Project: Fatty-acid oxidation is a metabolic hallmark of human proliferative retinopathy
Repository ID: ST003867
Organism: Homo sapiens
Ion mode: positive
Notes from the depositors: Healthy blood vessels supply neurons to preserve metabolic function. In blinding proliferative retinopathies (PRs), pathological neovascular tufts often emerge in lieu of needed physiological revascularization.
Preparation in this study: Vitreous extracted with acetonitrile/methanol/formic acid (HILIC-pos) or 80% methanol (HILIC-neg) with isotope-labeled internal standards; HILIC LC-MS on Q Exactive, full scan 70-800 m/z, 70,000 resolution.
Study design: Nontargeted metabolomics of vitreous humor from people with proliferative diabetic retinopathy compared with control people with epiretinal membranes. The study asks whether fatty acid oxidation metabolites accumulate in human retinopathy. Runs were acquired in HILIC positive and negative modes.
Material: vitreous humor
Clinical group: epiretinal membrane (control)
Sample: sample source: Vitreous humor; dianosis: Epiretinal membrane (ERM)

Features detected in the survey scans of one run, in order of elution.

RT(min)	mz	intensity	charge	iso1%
0.35	77.038	1.6e6	-	-
0.36	100.112	1.5e6	-	-
0.36	116.107	4.3e5	-	-
0.37	146.980	1.9e5	-	-
0.37	88.112	1.5e5	-	-
0.38	157.084	1.5e6	1	6
0.38	118.065	8.4e5	-	-
0.38	144.982	4.2e5	-	-
0.38	90.977	1.1e5	-	-
0.39	140.107	1.1e6	-	-
0.39	129.052	3.0e5	-	-
0.39	152.128	2.6e5	-	-
0.39	250.178	1.8e5	-	-
0.39	171.063	1.2e5	-	-
0.39	184.985	1.2e5	-	-
0.40	191.164	4.6e5	-	-
0.40	158.118	1.2e5	-	-
0.42	130.086	1.1e6	1	7
0.42	173.081	1.7e5	-	-
0.42	107.967	1.2e5	-	-
0.42	163.133	1.0e6	-	-
0.42	88.076	4.4e5	-	-
0.42	125.986	2.1e5	-	-
0.42	207.159	2.1e5	-	-
0.42	142.123	1.5e5	-	-
0.42	149.081	1.2e5	-	-
0.44	141.959	1.7e5	-	-
0.45	182.985	3.2e5	-	-
0.45	167.013	1.7e5	-	-
0.46	149.023	6.3e5	-	-
0.53	85.076	2.1e5	-	-
0.55	140.107	1.0e6	-	-
0.55	136.105	8.9e5	-	-
0.56	217.107	1.3e6	-	-
0.56	124.087	1.3e6	-	-
0.56	118.065	6.1e5	-	-
0.56	123.092	5.9e5	-	-
0.57	85.076	2.2e5	-	-
0.61	124.087	1.7e6	-	-
0.61	83.060	1.6e6	-	-
0.61	163.133	8.0e5	-	-
0.61	149.023	6.3e5	-	-
0.61	85.076	5.9e5	-	-
0.61	123.079	5.3e5	-	-
0.62	158.027	2.1e6	-	-
0.62	171.149	2.1e6	-	-
0.62	217.107	1.5e6	-	-
0.62	118.065	7.0e5	-	-
0.62	79.021	3.2e5	-	-
0.66	89.060	2.0e6	-	-
0.67	82.052	4.8e5	-	-
0.67	85.076	4.6e5	-	-
0.68	140.107	1.2e6	-	-
0.68	158.154	5.3e5	-	-
0.69	124.087	1.8e6	-	-
0.69	149.023	6.0e5	-	-
0.69	110.071	1.3e5	-	-
0.71	89.060	1.7e6	-	-
0.76	85.076	2.9e5	-	-
0.76	123.079	2.7e5	-	-
0.77	141.000	6.3e5	-	-
0.77	130.086	5.7e5	-	-
0.78	83.060	1.4e6	-	-
0.79	171.149	2.0e6	-	-
0.80	158.027	2.0e6	-	-
0.80	89.060	1.8e6	-	-
0.81	124.087	1.7e6	-	-
0.83	182.962	1.9e5	-	-
0.83	123.079	6.6e5	-	-
0.83	85.076	6.4e5	-	-
0.83	81.045	2.3e5	-	-
0.84	114.091	2.2e6	-	-
0.84	73.065	1.9e6	-	-
0.84	89.060	1.6e6	-	-
0.85	223.988	8.9e5	-	-
0.88	124.087	2.1e6	-	-
0.88	82.053	7.1e5	-	-
0.88	123.079	6.6e5	-	-
0.88	85.076	5.7e5	-	-
0.89	141.110	1.1e5	-	-
0.91	73.065	1.9e6	-	-
0.91	140.107	1.3e6	-	-
0.93	89.060	1.6e6	-	-
0.94	171.149	1.9e6	-	-
0.96	158.027	2.1e6	-	-
0.96	140.107	1.3e6	-	-
0.96	73.065	1.9e6	-	-
0.96	82.053	8.8e5	-	-
0.96	123.079	8.7e5	1	5
0.96	85.076	6.3e5	-	-
0.96	81.045	3.0e5	-	-
0.96	110.071	2.6e5	-	-
0.96	85.040	1.6e5	-	-
0.96	200.972	1.4e5	-	-
0.97	83.060	1.6e6	1	5
0.99	114.091	2.1e6	-	-
1.02	140.107	1.3e6	-	-
1.03	429.373	1.7e5	1	14
1.03	232.985	1.5e5	-	-
1.06	124.087	1.7e6	-	-
